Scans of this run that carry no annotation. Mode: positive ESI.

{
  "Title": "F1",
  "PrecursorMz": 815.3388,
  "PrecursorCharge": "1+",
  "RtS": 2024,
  "peak_mz": [116.968,125.000,184.073,185.077,195.036,207.998,630.553],
  "y": [42,3,76,5,100,3,5]
}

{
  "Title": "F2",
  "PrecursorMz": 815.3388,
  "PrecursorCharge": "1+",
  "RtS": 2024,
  "peak_mz": [184.010,194.954,628.627,629.575,630.615,716.650,727.809,771.165,796.658,797.646],
  "y": [15,100,4,39,87,3,2,3,5,5]
}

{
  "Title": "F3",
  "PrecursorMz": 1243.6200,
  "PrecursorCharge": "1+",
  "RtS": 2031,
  "peak_mz": [433.290,479.222,574.191,621.371,622.436,623.368,931.377,1103.742,1184.160,1198.586],
  "y": [8,9,8,79,100,68,11,17,10,11]
}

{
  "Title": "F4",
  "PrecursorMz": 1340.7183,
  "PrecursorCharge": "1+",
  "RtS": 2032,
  "peak_mz": [367.045,664.141,719.359,720.355,908.328,1056.764,1226.730,1238.278,1280.567,1304.897],
  "y": [7,8,100,50,9,6,8,11,19,11]
}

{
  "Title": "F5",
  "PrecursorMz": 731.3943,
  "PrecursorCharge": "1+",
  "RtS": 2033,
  "peak_mz": [183.979,184.974,365.255,481.356,621.520,633.446,646.329,675.316,700.892,713.554],
  "y": [100,11,12,34,11,22,15,16,13,51]
}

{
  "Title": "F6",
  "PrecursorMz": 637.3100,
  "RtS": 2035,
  "peak_mz": [393.087,525.181,581.244,637.306],
  "y": [6,24,100,48]
}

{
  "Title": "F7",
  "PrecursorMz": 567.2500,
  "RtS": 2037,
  "peak_mz": [271.206,272.209,273.213,279.115,280.118,337.185,455.129,510.190,511.192,567.254],
  "y": [11,15,12,11,15,11,19,14,56,100]
}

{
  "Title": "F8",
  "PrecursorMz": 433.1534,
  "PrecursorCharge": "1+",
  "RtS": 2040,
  "peak_mz": [215.051,222.987,244.952,279.070,320.980,322.856,335.166,377.067,377.968],
  "y": [7,7,10,20,25,2,4,100,2]
}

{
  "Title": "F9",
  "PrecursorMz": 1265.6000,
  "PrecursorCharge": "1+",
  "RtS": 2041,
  "peak_mz": [643.335,644.358,645.335],
  "y": [53,100,54]
}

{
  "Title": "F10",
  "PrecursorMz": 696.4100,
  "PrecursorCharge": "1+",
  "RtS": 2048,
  "peak_mz": [511.497,598.441,615.585,621.408,622.395,623.382,633.656,651.312,678.433,679.282],
  "y": [46,11,9,100,9,9,13,14,42,15]
}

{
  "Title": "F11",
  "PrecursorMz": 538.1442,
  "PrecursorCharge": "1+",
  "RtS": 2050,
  "peak_mz": [281.155,282.182,283.017,475.551,493.096,505.090,519.437,521.081,521.929],
  "y": [8,3,8,3,12,30,4,100,4]
}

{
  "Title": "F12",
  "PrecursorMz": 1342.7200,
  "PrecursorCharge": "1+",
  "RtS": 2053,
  "peak_mz": [658.558,721.233,722.394,897.518,1106.316,1159.657,1245.740,1257.425,1261.450,1312.746],
  "y": [47,60,48,43,52,100,96,86,49,57]
}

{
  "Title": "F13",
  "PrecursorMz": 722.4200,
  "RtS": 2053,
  "peak_mz": [100.112,101.116,184.073,623.319],
  "y": [100,28,13,5]
}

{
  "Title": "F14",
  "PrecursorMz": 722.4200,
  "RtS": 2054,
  "peak_mz": [184.055,478.364,496.364,579.432,622.439,623.359,624.394,659.664,704.488,705.485],
  "y": [14,8,29,8,25,100,9,9,32,17]
}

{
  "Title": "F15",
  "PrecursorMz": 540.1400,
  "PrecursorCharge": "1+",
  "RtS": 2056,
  "peak_mz": [329.137,435.311,459.420,477.563,494.816,495.515,507.129,521.743,522.455,523.211],
  "y": [4,4,5,17,8,16,24,8,27,100]
}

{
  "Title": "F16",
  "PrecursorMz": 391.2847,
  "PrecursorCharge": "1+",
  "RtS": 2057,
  "peak_mz": [71.093,113.075,148.942,166.935,233.050,261.073,279.102,373.329],
  "y": [12,31,100,22,3,18,94,7]
}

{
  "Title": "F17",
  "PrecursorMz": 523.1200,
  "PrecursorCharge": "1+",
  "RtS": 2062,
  "peak_mz": [222.987,224.988,280.990,281.986,282.997,297.040,298.192,299.011,300.970,504.990],
  "y": [39,18,41,24,66,15,12,41,18,100]
}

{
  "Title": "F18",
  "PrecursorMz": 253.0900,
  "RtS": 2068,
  "peak_mz": [169.089,175.114,179.149,193.126,195.038,197.129,210.169,211.025,217.243,235.156],
  "y": [8,7,8,14,69,10,7,86,18,100]
}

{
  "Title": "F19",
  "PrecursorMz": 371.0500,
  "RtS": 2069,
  "peak_mz": [128.955,146.980,194.965,241.130,259.133,294.936,311.071,328.977,353.085,355.077],
  "y": [12,15,20,16,63,12,13,100,21,78]
}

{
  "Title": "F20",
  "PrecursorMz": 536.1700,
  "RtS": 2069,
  "peak_mz": [149.045,167.055,221.084,223.064,281.051,299.062,341.018,344.977,359.029,415.037],
  "y": [46,11,11,10,77,100,11,14,13,58]
}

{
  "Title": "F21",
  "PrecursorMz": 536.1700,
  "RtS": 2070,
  "peak_mz": [281.015,491.397,503.127,519.123],
  "y": [20,5,34,100]
}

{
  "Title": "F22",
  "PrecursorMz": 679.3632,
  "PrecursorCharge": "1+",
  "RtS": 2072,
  "peak_mz": [183.953,381.254,447.395,531.594,619.471,621.422,634.681,648.609,661.482,662.606],
  "y": [13,9,9,10,16,34,18,13,100,56]
}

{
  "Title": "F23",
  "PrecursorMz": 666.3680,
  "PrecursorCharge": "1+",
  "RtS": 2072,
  "peak_mz": [215.143,223.052,271.206,279.115,335.178,433.155,453.123,509.186,565.249,621.312],
  "y": [4,4,7,9,10,6,9,43,13,100]
}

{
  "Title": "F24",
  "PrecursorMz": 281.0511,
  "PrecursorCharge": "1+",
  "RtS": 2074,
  "peak_mz": [104.993,221.140,265.020,266.999,281.052],
  "y": [1,1,13,3,100]
}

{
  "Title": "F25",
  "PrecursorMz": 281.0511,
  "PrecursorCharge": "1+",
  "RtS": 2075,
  "peak_mz": [182.863,207.125,221.086,223.042,235.184,239.019,245.179,253.097,263.162,264.189],
  "y": [6,8,87,11,11,10,18,9,100,7]
}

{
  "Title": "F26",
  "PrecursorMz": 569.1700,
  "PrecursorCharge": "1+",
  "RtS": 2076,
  "peak_mz": [282.176,283.154,299.033,300.064,300.886,506.249,522.404,523.311,524.114,551.139],
  "y": [3,3,3,4,3,7,3,21,100,11]
}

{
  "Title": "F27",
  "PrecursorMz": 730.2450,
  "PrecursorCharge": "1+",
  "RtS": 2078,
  "peak_mz": [207.032,222.984,281.037,297.031,355.059,371.061,429.077,445.106,519.225,667.110],
  "y": [8,22,12,15,44,65,97,100,9,53]
}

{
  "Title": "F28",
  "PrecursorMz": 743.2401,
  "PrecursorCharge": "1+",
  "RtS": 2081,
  "peak_mz": [487.289,602.458,644.530,645.546,683.674,684.600,698.408,707.549,724.614,725.530],
  "y": [20,36,28,70,64,42,100,25,54,91]
}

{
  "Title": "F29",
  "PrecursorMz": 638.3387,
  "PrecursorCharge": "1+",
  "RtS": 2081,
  "peak_mz": [283.265,360.030,394.091,395.093,415.036,416.038,526.184,527.188,582.246,583.250],
  "y": [5,4,10,8,8,27,17,34,25,100]
}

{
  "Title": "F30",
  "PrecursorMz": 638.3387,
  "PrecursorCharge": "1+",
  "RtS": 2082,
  "peak_mz": [416.105,431.027,432.105,474.096,534.011,582.299,583.281,593.669,621.455,622.331],
  "y": [10,15,48,21,60,22,100,7,15,43]
}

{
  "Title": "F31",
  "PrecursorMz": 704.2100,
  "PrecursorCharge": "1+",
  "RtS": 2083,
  "peak_mz": [184.015,371.146,372.181,373.185,431.090,445.177,446.193,447.199,669.151,686.818],
  "y": [32,20,19,28,43,25,24,70,100,23]
}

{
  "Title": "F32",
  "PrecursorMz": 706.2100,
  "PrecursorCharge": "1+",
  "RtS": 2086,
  "peak_mz": [184.027,373.104,375.192,431.155,433.208,447.160,448.198,449.091,671.091,688.497],
  "y": [80,14,13,24,20,32,11,30,100,20]
}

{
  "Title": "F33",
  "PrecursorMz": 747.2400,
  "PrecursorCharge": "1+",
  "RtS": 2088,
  "peak_mz": [184.022,184.991,463.287,606.703,649.547,688.409,711.527,728.547,729.586,730.721],
  "y": [100,18,21,18,50,21,13,14,24,14]
}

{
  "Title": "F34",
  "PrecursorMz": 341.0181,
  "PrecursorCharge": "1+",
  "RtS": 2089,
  "peak_mz": [91.058,324.988,341.019],
  "y": [1,37,100]
}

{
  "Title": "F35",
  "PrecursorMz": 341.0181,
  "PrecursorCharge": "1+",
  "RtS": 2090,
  "peak_mz": [223.276,228.248,267.249,281.182,282.890,285.274,305.275,323.280,324.907,326.015],
  "y": [4,3,5,6,3,5,40,73,100,28]
}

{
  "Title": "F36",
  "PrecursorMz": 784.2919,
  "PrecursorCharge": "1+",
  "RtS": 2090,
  "peak_mz": [100.112,120.966,146.982,155.010,184.073,185.078,207.998,577.515,599.505,748.434],
  "y": [100,2,2,2,88,7,15,4,3,2]
}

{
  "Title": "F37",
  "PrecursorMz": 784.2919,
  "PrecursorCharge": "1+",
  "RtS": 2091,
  "peak_mz": [183.998,207.995,421.387,445.208,599.481,643.656,697.517,724.418,725.622,766.608],
  "y": [45,13,15,13,100,19,17,29,17,37]
}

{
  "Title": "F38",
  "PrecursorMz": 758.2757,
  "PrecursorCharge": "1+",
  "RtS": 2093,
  "peak_mz": [183.997,281.015,341.033,355.107,429.087,503.093,617.550,698.542,699.565,740.599],
  "y": [100,48,12,12,36,66,10,45,13,10]
}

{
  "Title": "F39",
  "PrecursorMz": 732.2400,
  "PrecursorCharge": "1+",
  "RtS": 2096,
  "peak_mz": [357.039,371.054,373.062,429.086,430.073,431.099,445.093,446.105,447.091,669.130],
  "y": [30,46,46,50,40,98,57,50,100,76]
}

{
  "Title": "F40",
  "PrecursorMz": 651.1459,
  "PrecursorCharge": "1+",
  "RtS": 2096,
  "peak_mz": [221.115,341.340,355.072,429.120,445.334,466.561,489.120,595.277,606.676,633.564],
  "y": [46,100,44,53,36,29,44,87,35,78]
}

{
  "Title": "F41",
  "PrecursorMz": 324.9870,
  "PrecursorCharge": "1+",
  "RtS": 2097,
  "peak_mz": [185.074,213.210,265.265,279.216,280.190,281.129,283.214,284.019,289.240,307.249],
  "y": [7,6,11,9,7,6,17,9,12,100]
}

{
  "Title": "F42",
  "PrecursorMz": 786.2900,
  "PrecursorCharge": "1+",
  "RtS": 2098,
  "peak_mz": [183.968,207.960,600.558,601.578,644.501,668.884,688.731,728.215,749.346,768.806],
  "y": [46,12,8,100,9,10,12,9,12,14]
}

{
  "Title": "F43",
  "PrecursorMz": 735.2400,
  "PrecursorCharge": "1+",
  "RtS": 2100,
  "peak_mz": [184.023,374.128,431.181,432.085,433.142,434.095,448.103,449.112,450.099,672.165],
  "y": [100,25,21,40,24,30,34,29,23,47]
}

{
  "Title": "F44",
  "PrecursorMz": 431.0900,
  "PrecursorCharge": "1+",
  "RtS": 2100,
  "peak_mz": [98.984,149.045,151.042,167.056,341.019,342.019,343.016,359.029,360.029,361.026],
  "y": [18,35,13,8,11,9,66,17,17,100]
}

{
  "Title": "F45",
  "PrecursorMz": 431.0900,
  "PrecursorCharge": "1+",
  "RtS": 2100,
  "peak_mz": [318.920,320.912,341.059,342.026,342.992,361.011],
  "y": [3,6,16,16,100,2]
}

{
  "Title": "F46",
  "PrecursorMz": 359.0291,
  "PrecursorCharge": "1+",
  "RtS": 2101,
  "peak_mz": [287.007,288.006,289.004,327.100,342.992],
  "y": [72,24,100,9,9]
}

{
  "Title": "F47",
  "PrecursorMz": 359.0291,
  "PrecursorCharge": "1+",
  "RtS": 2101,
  "peak_mz": [228.918,269.054,270.005,271.062,274.028,313.207,314.218,323.202,341.230,342.346],
  "y": [13,38,15,100,14,18,50,16,67,16]
}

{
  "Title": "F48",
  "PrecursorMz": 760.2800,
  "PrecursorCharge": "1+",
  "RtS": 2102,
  "peak_mz": [184.010,281.051,355.104,429.199,431.178,503.144,504.252,505.190,575.636,742.693],
  "y": [100,10,7,16,10,9,7,22,47,16]
}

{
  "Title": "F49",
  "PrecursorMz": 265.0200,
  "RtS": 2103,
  "peak_mz": [109.108,135.050,151.071,177.173,207.141,219.120,223.119,237.127,247.188,255.106],
  "y": [7,7,6,5,18,6,7,6,100,17]
}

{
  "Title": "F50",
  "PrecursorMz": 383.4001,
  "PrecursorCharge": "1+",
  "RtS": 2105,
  "peak_mz": [103.111,161.128,175.152,243.200,253.211,323.255,325.022,327.202,338.301,365.193],
  "y": [35,13,17,17,15,15,15,24,100,78]
}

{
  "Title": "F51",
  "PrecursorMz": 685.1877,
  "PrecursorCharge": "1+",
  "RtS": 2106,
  "peak_mz": [149.045,221.084,225.043,341.019,342.018,355.070,356.071,359.029,360.029,430.089],
  "y": [45,38,31,56,57,58,63,100,88,38]
}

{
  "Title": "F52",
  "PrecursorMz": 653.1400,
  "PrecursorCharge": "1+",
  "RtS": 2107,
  "peak_mz": [355.147,391.142,415.035,447.135,468.408,597.240,634.758,635.449,636.337,637.155],
  "y": [42,45,58,71,26,98,55,67,52,100]
}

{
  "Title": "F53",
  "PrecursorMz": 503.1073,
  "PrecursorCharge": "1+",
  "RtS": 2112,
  "peak_mz": [149.045,167.055,221.085,281.052,299.062,326.966,341.018,344.977,359.029,415.037],
  "y": [100,21,19,62,70,13,13,45,18,39]
}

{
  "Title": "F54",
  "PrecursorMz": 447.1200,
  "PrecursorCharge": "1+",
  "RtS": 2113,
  "peak_mz": [149.045,151.042,167.056,326.987,341.017,342.018,343.016,359.029,360.030,361.026],
  "y": [38,15,6,7,15,10,70,13,13,100]
}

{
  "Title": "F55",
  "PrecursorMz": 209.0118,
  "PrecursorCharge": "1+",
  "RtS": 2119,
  "peak_mz": [122.939,163.081,163.112,181.069,191.105,191.145,191.154,192.980],
  "y": [11,11,13,11,16,14,13,100]
}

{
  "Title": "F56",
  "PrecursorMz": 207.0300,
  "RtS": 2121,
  "peak_mz": [121.131,123.132,125.078,147.062,179.229,188.171,189.136,191.064,193.000,204.050],
  "y": [17,16,18,16,23,24,100,16,72,29]
}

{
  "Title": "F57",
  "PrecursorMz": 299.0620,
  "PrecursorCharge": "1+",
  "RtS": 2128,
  "peak_mz": [199.155,225.255,239.250,240.295,243.166,254.195,263.284,267.279,281.298,283.155],
  "y": [20,8,12,5,6,7,8,6,51,100]
}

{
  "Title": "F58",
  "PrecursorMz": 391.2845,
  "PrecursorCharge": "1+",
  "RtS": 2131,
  "peak_mz": [113.057,148.913,166.952,261.029,279.104,373.263],
  "y": [37,100,23,24,97,5]
}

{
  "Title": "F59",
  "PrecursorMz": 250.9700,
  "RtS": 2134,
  "peak_mz": [98.985,123.081,153.070,204.138,232.133,233.116,233.190,240.950,241.988,250.969],
  "y": [3,4,5,3,3,2,5,2,4,100]
}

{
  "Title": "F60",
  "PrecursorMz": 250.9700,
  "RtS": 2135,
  "peak_mz": [117.129,123.118,141.171,175.120,191.133,193.129,205.215,209.162,215.193,233.245],
  "y": [15,13,6,21,17,10,11,12,15,100]
}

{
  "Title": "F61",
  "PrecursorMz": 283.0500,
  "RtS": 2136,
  "peak_mz": [151.054,169.126,185.113,227.222,237.137,247.227,251.252,265.151,266.034,266.926],
  "y": [4,4,4,3,4,23,4,100,8,40]
}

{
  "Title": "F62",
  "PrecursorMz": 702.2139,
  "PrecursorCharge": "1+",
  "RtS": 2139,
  "peak_mz": [223.099,281.137,297.081,355.173,371.072,429.076,445.160,519.303,666.568,667.191],
  "y": [20,14,16,32,42,69,100,7,16,91]
}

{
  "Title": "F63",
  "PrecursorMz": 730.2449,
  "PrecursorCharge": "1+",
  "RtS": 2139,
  "peak_mz": [223.055,280.988,297.002,341.022,355.049,371.054,429.089,445.060,519.104,667.071],
  "y": [14,16,14,7,41,66,100,93,9,42]
}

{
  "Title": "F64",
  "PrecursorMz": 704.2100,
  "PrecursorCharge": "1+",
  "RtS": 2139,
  "peak_mz": [223.122,281.136,357.268,371.174,373.136,429.265,431.152,445.185,447.157,669.224],
  "y": [17,14,35,15,16,29,53,31,65,100]
}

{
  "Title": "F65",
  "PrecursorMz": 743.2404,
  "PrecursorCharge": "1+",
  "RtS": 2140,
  "peak_mz": [184.032,433.314,458.341,548.731,588.688,600.681,622.622,645.568,683.644,725.886],
  "y": [33,31,33,42,31,36,29,100,30,32]
}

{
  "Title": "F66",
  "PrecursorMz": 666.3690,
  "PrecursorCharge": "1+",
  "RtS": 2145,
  "peak_mz": [215.144,223.052,271.206,279.115,335.178,433.155,453.123,509.186,565.248,621.311],
  "y": [3,4,7,10,9,6,9,41,13,100]
}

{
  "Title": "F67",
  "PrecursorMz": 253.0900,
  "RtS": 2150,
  "peak_mz": [169.016,179.065,193.085,195.070,197.051,207.206,210.965,217.159,225.056,235.100],
  "y": [10,10,13,65,10,19,100,23,8,100]
}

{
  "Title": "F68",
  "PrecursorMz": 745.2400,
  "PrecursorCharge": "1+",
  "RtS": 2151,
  "peak_mz": [184.094,445.322,489.950,646.774,647.718,683.928,685.538,701.790,726.671,727.512],
  "y": [47,27,28,31,45,25,100,36,47,99]
}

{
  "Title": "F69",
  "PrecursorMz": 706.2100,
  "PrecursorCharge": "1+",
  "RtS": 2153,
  "peak_mz": [183.998,184.939,431.209,447.217,448.200,646.578,661.571,670.677,671.373,688.418],
  "y": [100,5,5,5,4,6,10,6,8,10]
}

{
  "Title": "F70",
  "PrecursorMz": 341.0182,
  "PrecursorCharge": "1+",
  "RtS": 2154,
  "peak_mz": [267.156,281.155,283.017,295.272,296.257,299.286,305.123,323.210,325.016,325.927],
  "y": [19,34,20,15,15,21,17,100,98,51]
}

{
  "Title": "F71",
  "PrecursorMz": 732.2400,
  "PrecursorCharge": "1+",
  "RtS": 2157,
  "peak_mz": [184.058,371.137,373.100,429.184,430.098,431.065,445.212,446.119,447.111,669.156],
  "y": [100,37,56,42,40,99,43,40,88,77]
}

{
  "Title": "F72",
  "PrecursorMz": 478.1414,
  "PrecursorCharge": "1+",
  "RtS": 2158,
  "peak_mz": [127.049,415.298,419.427,420.310,429.138,433.297,459.517,460.439,461.282,462.232],
  "y": [6,10,10,9,6,100,9,31,29,6]
}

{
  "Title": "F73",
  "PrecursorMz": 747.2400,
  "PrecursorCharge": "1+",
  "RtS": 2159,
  "peak_mz": [183.979,463.341,606.665,649.707,686.744,687.599,702.938,728.755,729.498,730.632],
  "y": [100,27,12,30,10,12,12,19,22,18]
}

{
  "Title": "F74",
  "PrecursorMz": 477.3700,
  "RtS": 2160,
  "peak_mz": [403.345,414.261,417.257,419.178,431.382,432.340,433.298,441.329,459.476,460.347],
  "y": [8,15,18,15,11,77,14,8,100,32]
}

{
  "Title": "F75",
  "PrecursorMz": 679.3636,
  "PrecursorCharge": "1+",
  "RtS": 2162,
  "peak_mz": [494.426,535.635,616.507,619.389,621.588,634.452,643.641,660.780,661.596,662.557],
  "y": [20,18,23,31,28,26,17,33,100,51]
}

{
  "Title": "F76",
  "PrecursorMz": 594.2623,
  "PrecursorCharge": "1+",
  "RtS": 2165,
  "peak_mz": [357.000,398.978,415.042,429.124,446.946,489.036,490.035,549.591,576.478,577.219],
  "y": [6,8,3,21,40,100,5,3,4,2]
}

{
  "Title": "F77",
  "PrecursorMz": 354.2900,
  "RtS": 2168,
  "peak_mz": [103.017,175.061,266.980,309.070,336.338,337.248],
  "y": [100,74,23,3,10,39]
}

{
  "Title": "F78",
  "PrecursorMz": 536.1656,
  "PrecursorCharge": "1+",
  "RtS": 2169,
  "peak_mz": [149.045,167.055,221.084,225.043,281.052,299.062,326.965,344.977,359.029,415.037],
  "y": [69,15,13,9,77,100,10,35,11,15]
}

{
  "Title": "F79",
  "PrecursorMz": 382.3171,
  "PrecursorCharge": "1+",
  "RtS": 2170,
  "peak_mz": [103.076,109.101,126.164,202.092,257.251,282.772],
  "y": [100,5,4,4,5,4]
}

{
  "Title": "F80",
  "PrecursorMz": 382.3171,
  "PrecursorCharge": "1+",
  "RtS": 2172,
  "peak_mz": [103.077,175.039,238.265,319.247,322.249,337.337,341.231,346.200,364.276,365.335],
  "y": [100,62,3,5,8,25,4,7,33,9]
}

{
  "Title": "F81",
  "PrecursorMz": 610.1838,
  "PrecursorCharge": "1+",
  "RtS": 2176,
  "peak_mz": [149.045,221.084,239.095,281.051,285.010,299.062,355.070,400.985,415.037,418.996],
  "y": [16,28,14,14,30,18,100,13,9,7]
}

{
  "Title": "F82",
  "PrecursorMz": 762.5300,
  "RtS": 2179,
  "peak_mz": [184.055,481.194,577.552,578.376,621.581,727.218,744.480,745.591],
  "y": [19,8,100,2,12,4,7,2]
}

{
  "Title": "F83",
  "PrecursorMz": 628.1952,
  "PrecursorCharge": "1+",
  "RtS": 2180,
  "peak_mz": [269.215,341.299,342.263,371.095,447.501,546.506,565.229,593.101,610.357,611.416],
  "y": [9,100,30,7,8,5,9,7,10,15]
}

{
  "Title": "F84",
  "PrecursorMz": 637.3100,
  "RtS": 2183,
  "peak_mz": [393.087,525.180,581.243,637.306],
  "y": [6,25,100,31]
}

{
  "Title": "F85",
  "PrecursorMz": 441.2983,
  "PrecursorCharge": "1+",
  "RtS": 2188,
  "peak_mz": [269.150,283.215,301.226,315.102,381.163,383.235,385.227,396.286,423.194,424.310],
  "y": [63,69,22,34,30,30,50,46,100,43]
}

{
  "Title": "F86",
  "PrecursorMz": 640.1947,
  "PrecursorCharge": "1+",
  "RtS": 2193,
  "peak_mz": [280.968,297.015,298.952,355.077,371.170,503.080,535.036,583.244,584.272,595.002],
  "y": [100,67,28,69,71,18,28,62,17,82]
}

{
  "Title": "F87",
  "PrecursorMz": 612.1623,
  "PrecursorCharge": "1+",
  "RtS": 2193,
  "peak_mz": [149.045,221.084,281.052,285.010,287.006,299.062,301.058,355.070,356.071,357.068],
  "y": [26,26,17,34,23,23,17,75,35,100]
}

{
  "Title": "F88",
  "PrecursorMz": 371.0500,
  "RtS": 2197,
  "peak_mz": [128.973,194.986,241.193,259.180,295.017,310.981,314.184,329.032,353.148,355.071],
  "y": [11,16,10,40,9,10,10,70,19,100]
}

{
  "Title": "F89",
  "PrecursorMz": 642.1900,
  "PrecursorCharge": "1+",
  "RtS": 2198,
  "peak_mz": [281.028,283.142,297.173,299.057,357.122,371.123,373.150,537.224,597.094,624.409],
  "y": [50,52,48,51,39,35,71,45,100,49]
}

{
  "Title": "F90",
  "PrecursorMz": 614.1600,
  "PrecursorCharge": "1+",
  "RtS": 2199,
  "peak_mz": [281.077,282.123,283.060,297.122,299.048,355.103,357.078,371.159,373.117,597.017],
  "y": [16,11,14,14,19,11,18,11,22,100]
}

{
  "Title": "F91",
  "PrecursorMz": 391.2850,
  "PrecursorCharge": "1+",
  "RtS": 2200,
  "peak_mz": [71.096,113.051,148.962,166.984,261.053,279.079,373.257],
  "y": [12,34,94,21,26,100,8]
}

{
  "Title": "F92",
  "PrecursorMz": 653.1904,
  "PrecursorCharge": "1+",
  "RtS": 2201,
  "peak_mz": [415.119,447.106,549.051,577.478,595.360,597.320,607.619,635.380,636.482,637.173],
  "y": [25,100,25,26,28,62,40,68,31,64]
}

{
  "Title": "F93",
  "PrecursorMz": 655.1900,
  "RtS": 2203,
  "peak_mz": [91.054,95.086,97.101,109.102,119.085,123.117,133.102,147.117,203.179,267.269],
  "y": [84,84,60,100,57,59,63,76,61,50]
}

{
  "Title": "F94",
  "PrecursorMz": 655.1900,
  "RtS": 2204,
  "peak_mz": [341.419,371.362,470.461,493.271,550.253,573.451,599.423,637.386,638.387,639.170],
  "y": [26,18,26,18,16,15,24,46,100,27]
}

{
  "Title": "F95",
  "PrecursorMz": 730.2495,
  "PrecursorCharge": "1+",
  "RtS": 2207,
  "peak_mz": [223.029,280.964,297.078,355.013,371.036,429.051,445.083,519.158,589.531,667.160],
  "y": [15,15,14,44,52,85,100,18,16,28]
}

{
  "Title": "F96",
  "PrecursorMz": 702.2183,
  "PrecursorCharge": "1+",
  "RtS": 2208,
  "peak_mz": [355.121,371.057,429.195,445.059,626.537,644.220,667.114,683.854,684.602,685.546],
  "y": [38,60,48,100,26,34,88,28,83,34]
}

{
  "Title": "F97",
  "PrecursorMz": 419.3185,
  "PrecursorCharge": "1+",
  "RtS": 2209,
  "peak_mz": [85.119,113.090,127.051,141.061,148.904,261.030,275.046,289.041,293.124,401.210],
  "y": [14,6,48,9,13,15,100,15,22,4]
}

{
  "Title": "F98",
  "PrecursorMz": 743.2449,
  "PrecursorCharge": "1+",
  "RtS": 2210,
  "peak_mz": [405.415,431.107,433.247,602.533,645.593,654.499,683.518,684.639,725.024,725.677],
  "y": [9,13,100,10,17,7,10,5,11,24]
}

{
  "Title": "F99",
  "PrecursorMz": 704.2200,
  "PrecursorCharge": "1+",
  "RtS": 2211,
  "peak_mz": [183.997,373.206,429.167,431.156,447.240,668.533,669.305,685.763,686.638,687.610],
  "y": [100,12,14,14,16,16,33,22,26,14]
}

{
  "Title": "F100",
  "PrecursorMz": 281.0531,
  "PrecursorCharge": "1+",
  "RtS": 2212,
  "peak_mz": [104.962,181.074,207.080,221.031,222.900,235.187,239.078,245.193,263.198,264.127],
  "y": [8,7,9,12,9,10,8,22,100,12]
}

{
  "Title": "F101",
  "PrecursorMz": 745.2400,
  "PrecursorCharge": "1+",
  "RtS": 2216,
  "peak_mz": [184.049,433.463,434.308,580.261,604.613,647.516,684.492,685.521,686.536,727.596],
  "y": [63,46,36,37,47,36,32,36,26,100]
}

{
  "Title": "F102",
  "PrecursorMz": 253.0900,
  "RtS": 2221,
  "peak_mz": [59.055,165.071,192.971,194.948,195.939,197.055,207.197,210.973,217.133,235.138],
  "y": [39,5,19,78,6,6,9,85,14,100]
}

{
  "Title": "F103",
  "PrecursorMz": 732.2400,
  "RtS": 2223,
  "peak_mz": [183.980,354.997,357.063,373.128,431.063,445.080,446.150,447.125,521.231,669.111],
  "y": [100,10,8,10,15,12,10,24,8,16]
}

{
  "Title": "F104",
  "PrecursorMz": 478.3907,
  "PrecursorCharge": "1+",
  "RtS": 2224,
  "peak_mz": [95.051,95.086,100.113,123.081,149.025,176.878,184.072,211.864,383.393,478.398],
  "y": [73,57,100,69,64,48,60,53,50,86]
}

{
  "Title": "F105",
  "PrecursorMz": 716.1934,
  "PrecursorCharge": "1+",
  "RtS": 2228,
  "peak_mz": [355.157,371.072,415.057,489.087,505.091,637.161,653.107,654.041,671.324,698.437],
  "y": [2,6,2,4,13,15,100,2,2,3]
}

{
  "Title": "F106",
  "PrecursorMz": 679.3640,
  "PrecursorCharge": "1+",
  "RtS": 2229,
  "peak_mz": [184.106,494.560,579.458,616.431,621.538,623.391,634.721,660.618,661.482,662.495],
  "y": [15,21,17,15,29,20,19,17,100,49]
}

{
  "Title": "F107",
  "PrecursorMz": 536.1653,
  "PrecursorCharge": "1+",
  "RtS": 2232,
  "peak_mz": [149.045,167.055,221.084,223.064,281.052,299.062,341.018,344.977,359.029,415.037],
  "y": [57,11,12,10,73,100,10,24,15,45]
}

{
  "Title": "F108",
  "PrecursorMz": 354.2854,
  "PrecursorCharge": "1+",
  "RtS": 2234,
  "peak_mz": [103.050,175.082,266.985,309.184,337.244],
  "y": [100,69,15,4,37]
}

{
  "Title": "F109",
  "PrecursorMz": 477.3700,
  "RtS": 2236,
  "peak_mz": [341.295,389.061,403.063,419.259,430.703,431.414,432.309,441.360,459.371,460.242],
  "y": [5,5,10,27,5,12,100,38,43,17]
}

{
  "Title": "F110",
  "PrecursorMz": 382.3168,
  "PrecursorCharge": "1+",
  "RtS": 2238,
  "peak_mz": [103.037,174.988,222.138,309.249,322.306,323.109,324.079,337.243,364.224,365.189],
  "y": [100,59,6,5,12,5,5,25,30,11]
}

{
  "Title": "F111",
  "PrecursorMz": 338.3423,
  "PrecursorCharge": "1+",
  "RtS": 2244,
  "peak_mz": [100.140,111.106,153.150,254.153,268.238,282.305,293.057,303.269,320.277,321.262],
  "y": [4,5,5,4,4,5,17,35,26,100]
}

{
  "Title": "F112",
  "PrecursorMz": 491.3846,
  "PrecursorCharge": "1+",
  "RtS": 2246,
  "peak_mz": [270.292,401.967,403.042,404.026,431.407,433.497,446.241,473.436,474.364,483.049],
  "y": [12,12,76,16,20,12,34,100,14,20]
}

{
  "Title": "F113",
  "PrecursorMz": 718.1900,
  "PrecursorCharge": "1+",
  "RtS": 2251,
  "peak_mz": [184.001,373.113,433.169,505.049,507.083,639.190,654.261,655.132,673.353,700.596],
  "y": [9,4,3,4,11,11,5,100,3,6]
}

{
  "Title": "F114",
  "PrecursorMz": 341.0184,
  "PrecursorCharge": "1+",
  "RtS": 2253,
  "peak_mz": [267.210,268.329,281.269,284.298,285.247,299.120,305.223,323.200,324.929,326.051],
  "y": [34,26,39,31,42,48,27,100,91,27]
}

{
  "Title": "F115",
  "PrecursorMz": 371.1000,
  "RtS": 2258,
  "peak_mz": [116.968,192.898,195.036,266.999,268.950,285.010,310.998,329.008,353.044,355.071],
  "y": [19,3,100,4,8,27,8,7,3,19]
}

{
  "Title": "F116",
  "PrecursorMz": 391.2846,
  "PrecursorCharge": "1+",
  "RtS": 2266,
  "peak_mz": [113.064,148.968,166.925,260.968,279.119,279.820,346.232,355.254,373.339],
  "y": [38,97,20,28,100,2,2,2,6]
}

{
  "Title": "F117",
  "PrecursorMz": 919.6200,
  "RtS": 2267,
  "peak_mz": [592.430,618.753,634.287,699.357,832.584,845.887,859.779,861.633,891.472,901.580],
  "y": [24,19,25,28,51,21,50,19,23,100]
}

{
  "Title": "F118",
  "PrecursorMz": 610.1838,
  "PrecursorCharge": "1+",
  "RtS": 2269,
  "peak_mz": [149.045,221.084,239.095,281.051,285.010,299.062,355.070,400.985,415.037,418.996],
  "y": [19,31,15,17,36,23,100,12,9,8]
}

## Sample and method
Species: Mus musculus
Instrument: LTQ Orbitrap Velos
Sample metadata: material: lung; time: 2 days; method: lipidomics LC-MS/MS positive mode, LTQ Orbitrap Velos
Data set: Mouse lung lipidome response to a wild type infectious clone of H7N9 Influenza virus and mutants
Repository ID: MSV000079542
